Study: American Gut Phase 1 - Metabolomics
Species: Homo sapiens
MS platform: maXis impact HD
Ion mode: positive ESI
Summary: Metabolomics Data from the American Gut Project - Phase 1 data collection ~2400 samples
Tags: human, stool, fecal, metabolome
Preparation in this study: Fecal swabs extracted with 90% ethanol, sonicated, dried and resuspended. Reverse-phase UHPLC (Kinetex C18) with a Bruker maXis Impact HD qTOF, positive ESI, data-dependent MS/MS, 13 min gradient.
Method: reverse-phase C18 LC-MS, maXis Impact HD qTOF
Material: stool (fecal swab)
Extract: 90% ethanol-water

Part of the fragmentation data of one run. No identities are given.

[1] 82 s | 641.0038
moz <- c(641.0121, 619.8868, 617.9578, 603.0284, 602.0153, 601.0209, 597.9564, 582.0284, 565.1727, 562.0129, 540.9704, 530.3231, 424.7706, 416.9445, 371.8338, 370.3981, 358.2340, 355.8033, 261.0762, 246.9254, 222.9099, 163.9523)
rel <- c(999, 165, 474, 278, 947, 391, 309, 216, 247, 350, 288, 247, 227, 258, 175, 299, 185, 227, 309, 175, 227, 227)

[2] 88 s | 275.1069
moz <- c(275.1078, 259.1154, 256.9005, 231.0867, 225.0040, 216.9609, 204.9661, 194.9393, 161.0451)
rel <- c(999, 77, 48, 135, 46, 59, 69, 42, 48)

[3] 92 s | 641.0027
moz <- c(641.0037, 619.9788, 611.6852, 603.0046, 602.0290, 601.9694, 567.6639, 513.1487, 479.9859, 477.9800, 464.7666, 458.9001, 453.7420, 435.9866, 431.1838, 419.8298, 382.8504, 378.9597, 337.2060, 314.2671, 274.9308, 113.0597)
rel <- c(999, 204, 245, 214, 510, 285, 275, 275, 224, 194, 245, 265, 224, 377, 306, 245, 204, 275, 255, 438, 255, 387)

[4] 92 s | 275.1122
moz <- c(275.1108, 272.9548, 257.9666, 225.0396, 217.1143, 168.0803, 120.0518)
rel <- c(999, 71, 58, 62, 39, 68, 51)

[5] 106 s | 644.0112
moz <- c(644.0127, 641.0072, 622.0369, 602.0171, 591.3453, 582.7863, 582.0024, 558.8464, 557.0726, 543.9320, 541.0186, 477.9915, 421.9699, 420.7822, 358.9324, 332.9716, 329.8438, 295.9984, 291.9341, 263.0536, 226.9487, 157.1006)
rel <- c(999, 152, 44, 69, 42, 48, 37, 65, 53, 88, 41, 35, 39, 41, 51, 39, 42, 41, 39, 62, 48, 39)

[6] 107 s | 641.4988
moz <- c(641.4901, 615.9889, 602.0197, 584.9104, 583.0346, 582.0039, 539.9979, 538.0271, 477.9449, 475.0750, 466.0710, 459.9915, 449.9192, 407.1154, 354.0980, 329.9586, 287.9468, 284.0069, 261.9507, 220.9303, 212.9101, 81.0344)
rel <- c(893, 578, 999, 867, 815, 893, 552, 578, 788, 657, 683, 578, 578, 657, 631, 710, 999, 841, 710, 552, 815, 710)

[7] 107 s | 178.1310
moz <- c(167.0170, 156.0182, 148.0533, 137.0140, 119.0539, 92.9462, 91.0559)
rel <- c(689, 327, 603, 431, 758, 517, 999)

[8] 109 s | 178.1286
moz <- c(167.0317, 164.0230, 155.9766, 155.8530, 152.9770, 149.0150, 141.9646, 125.9647, 120.0546, 119.0482, 91.0545)
rel <- c(186, 271, 170, 217, 256, 651, 263, 147, 186, 999, 248)

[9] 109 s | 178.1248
moz <- c(178.1230, 172.9492, 167.0151, 158.9673, 155.9756, 152.0684, 140.9526, 128.9487, 119.0480, 119.0316, 114.9739, 91.0554)
rel <- c(999, 64, 64, 45, 52, 45, 52, 61, 358, 47, 113, 73)

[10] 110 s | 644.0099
moz <- c(644.0062, 642.0256, 641.4976, 641.0097, 632.0079, 612.9135, 602.0143, 593.9805, 584.0229, 514.9672, 455.9821, 407.8500, 393.2175, 389.4667, 351.8891, 339.9855, 318.9777, 305.9243, 259.8910, 259.1510, 249.0918, 191.9561)
rel <- c(999, 136, 96, 109, 56, 49, 65, 42, 56, 58, 73, 47, 42, 40, 40, 78, 44, 71, 76, 47, 49, 55)

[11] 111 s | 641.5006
moz <- c(638.9849, 638.2620, 637.9717, 604.0330, 602.0238, 583.2466, 581.8036, 577.9641, 562.0115, 548.2655, 547.0186, 525.0989, 484.3373, 394.8926, 371.9670, 364.9789, 349.0114, 337.9964, 301.0385, 240.8272, 215.9801, 186.9706)
rel <- c(386, 421, 421, 368, 999, 368, 456, 386, 421, 438, 386, 456, 438, 438, 736, 403, 315, 350, 421, 438, 456, 403)

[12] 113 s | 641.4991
moz <- c(637.2068, 616.8851, 616.1124, 603.0284, 602.0198, 600.7628, 561.9996, 532.6438, 517.9888, 514.9603, 507.1744, 486.8581, 486.6966, 476.7573, 422.6849, 416.8065, 411.3076, 346.8590, 338.0101, 331.9541, 322.9789, 310.0116)
rel <- c(219, 228, 219, 324, 999, 166, 175, 202, 272, 158, 149, 149, 193, 149, 202, 219, 228, 158, 175, 166, 166, 202)

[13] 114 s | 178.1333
moz <- c(174.9882, 167.0209, 158.9657, 131.0031, 122.0549, 120.0535, 119.0490, 109.0005, 91.0584)
rel <- c(239, 248, 182, 206, 132, 289, 999, 231, 396)

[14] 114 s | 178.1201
moz <- c(178.1231, 169.9426, 150.0142, 149.0589, 137.9526, 119.0485, 112.9913, 91.0544)
rel <- c(999, 65, 85, 57, 77, 378, 60, 136)

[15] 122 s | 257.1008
moz <- c(257.0998, 252.9639, 239.1423, 237.1053, 235.9653, 228.9130, 213.9184, 211.1081, 207.0614, 182.9725, 181.0527, 159.1122, 156.0270, 147.0898, 139.0856, 133.0891, 122.0575, 108.0823, 102.9729)
rel <- c(999, 51, 60, 69, 63, 69, 102, 60, 63, 93, 102, 90, 72, 81, 72, 90, 51, 57, 105)

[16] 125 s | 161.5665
moz <- c(155.9545, 148.0554, 145.0162, 142.0477, 139.0509, 135.0449, 130.0567, 130.0277, 126.0419, 118.9993, 117.0395, 116.0015, 113.0374)
rel <- c(94, 696, 221, 116, 999, 420, 226, 215, 320, 337, 188, 188, 431)

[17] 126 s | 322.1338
moz <- c(322.1382, 320.1392, 319.1316, 303.1420, 301.0091, 286.1164, 262.1369, 248.1276, 237.0111, 230.9520, 212.0936, 207.0390, 205.0601, 181.8023, 174.0136, 134.0180, 129.0554, 113.9625)
rel <- c(162, 999, 32, 59, 24, 37, 41, 30, 26, 27, 32, 22, 31, 46, 32, 25, 35, 22)

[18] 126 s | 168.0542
moz <- c(168.0549, 151.0359, 149.0552, 148.0558, 147.0410, 145.0147, 144.0002, 142.0396, 139.1088, 139.0505, 137.0089, 133.0340, 126.9713, 126.0467, 125.9847, 113.0361, 84.9626)
rel <- c(999, 14, 14, 142, 21, 18, 36, 20, 21, 128, 15, 19, 21, 70, 44, 51, 60)

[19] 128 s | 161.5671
moz <- c(149.0602, 148.0584, 148.0156, 140.0542, 139.0515, 137.0119, 132.9677, 132.0688, 126.0432, 119.0038, 113.0169, 104.0292)
rel <- c(158, 999, 278, 248, 909, 195, 158, 248, 977, 248, 263, 225)

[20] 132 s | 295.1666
moz <- c(295.1683, 272.1203, 269.0558, 257.2443, 245.1046, 236.0793, 235.0460, 232.9363, 230.0693, 195.1135, 194.9249, 183.0795, 177.8639, 149.0088, 119.0477, 84.9615)
rel <- c(999, 90, 52, 100, 61, 74, 106, 97, 55, 197, 100, 97, 52, 52, 84, 64)

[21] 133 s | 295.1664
moz <- c(295.1678, 273.9189, 272.9193, 267.0658, 256.9420, 250.9343, 248.0592, 232.9362, 202.0790, 201.0784, 195.1116, 177.8964, 169.1570, 151.0923, 147.0894, 133.0750, 123.0951, 119.0603, 101.0616)
rel <- c(999, 71, 55, 53, 55, 68, 50, 61, 66, 40, 262, 40, 61, 63, 81, 71, 58, 50, 68)

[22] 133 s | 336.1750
moz <- c(334.3913, 330.0624, 318.0899, 303.1414, 296.9835, 291.1405, 291.0671, 287.8887, 278.9702, 255.0122, 235.1370, 233.8702, 225.1028, 225.0202, 215.0484, 200.0560, 187.1429, 180.0848, 173.9884, 171.1370, 160.0898, 116.0010)
rel <- c(108, 74, 81, 999, 94, 81, 68, 98, 98, 74, 101, 84, 64, 101, 91, 108, 81, 78, 125, 71, 88, 81)

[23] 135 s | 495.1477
moz <- c(495.1495, 493.1756, 490.1000, 454.9938, 376.2081, 375.2091, 373.0270, 363.0777, 349.9893, 348.1456, 339.9863, 327.3886, 303.2055, 255.1443, 250.9324, 243.1234, 239.0837, 233.9268, 229.1645, 219.1013, 193.0404, 83.0875)
rel <- c(999, 32, 25, 48, 32, 35, 24, 29, 30, 35, 25, 20, 20, 20, 27, 26, 34, 24, 25, 33, 28, 30)

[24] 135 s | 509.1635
moz <- c(509.1685, 507.0436, 506.8073, 472.4893, 448.9736, 430.0137, 429.1761, 395.2023, 392.8958, 383.0811, 370.0338, 366.0915, 358.0887, 330.0408, 301.0869, 301.0109, 287.1220, 251.0245, 228.9095, 200.1037, 193.9878, 193.0665)
rel <- c(999, 61, 72, 58, 72, 58, 122, 69, 64, 69, 58, 58, 61, 61, 80, 117, 66, 61, 64, 58, 72, 80)

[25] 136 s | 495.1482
moz <- c(495.1459, 492.2047, 469.8002, 468.0029, 458.1467, 412.0261, 406.1125, 379.1359, 375.1983, 363.0354, 359.2403, 355.1038, 331.1882, 327.1818, 280.1073, 270.1372, 240.0817, 239.0901, 239.0573, 195.0585, 188.0659, 143.0860)
rel <- c(999, 55, 93, 71, 76, 64, 83, 59, 372, 62, 74, 59, 66, 59, 83, 83, 59, 64, 59, 66, 69, 52)

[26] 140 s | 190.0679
moz <- c(190.0692, 181.0310, 179.0024, 168.0609, 163.0284, 161.0653, 154.9694, 149.9356, 149.0603, 148.0536, 146.0383, 139.0488, 137.9895, 126.0424)
rel <- c(999, 39, 36, 61, 93, 178, 61, 57, 52, 164, 86, 125, 48, 196)

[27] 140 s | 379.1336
moz <- c(379.1336, 377.1417, 346.9887, 321.1261, 319.1371, 291.1176, 277.1012, 261.1390, 251.0800, 225.0698, 207.0579, 190.0461, 171.0344, 95.0850)
rel <- c(599, 999, 35, 65, 148, 24, 73, 24, 28, 20, 49, 24, 25, 22)

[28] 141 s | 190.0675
moz <- c(190.0681, 177.0403, 167.0611, 161.0612, 138.0309, 134.0211, 119.0004, 117.0346, 106.9936, 105.9617)
rel <- c(999, 46, 123, 231, 64, 74, 67, 49, 56, 46)

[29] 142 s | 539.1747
moz <- c(539.1724, 537.1563, 464.9456, 443.9807, 439.2642, 424.0209, 422.0666, 420.2359, 419.2281, 415.3819, 402.0437, 346.9048, 318.3535, 306.2550, 299.8289, 283.0527, 276.0847, 266.1138, 243.1217, 158.1094, 142.9407, 109.1040)
rel <- c(999, 113, 36, 36, 35, 24, 25, 36, 75, 25, 29, 24, 36, 23, 24, 34, 22, 25, 51, 29, 24, 23)

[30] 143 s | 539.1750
moz <- c(539.1768, 537.2065, 536.1837, 535.0794, 517.3186, 514.1872, 469.0735, 459.2203, 448.1448, 423.1585, 420.1941, 419.2295, 404.4826, 369.0605, 345.1277, 325.1240, 302.0364, 285.1604, 199.0930, 175.0441, 143.0728, 142.9341)
rel <- c(999, 21, 19, 19, 18, 18, 20, 41, 25, 23, 23, 107, 22, 22, 18, 27, 18, 18, 17, 19, 17, 20)
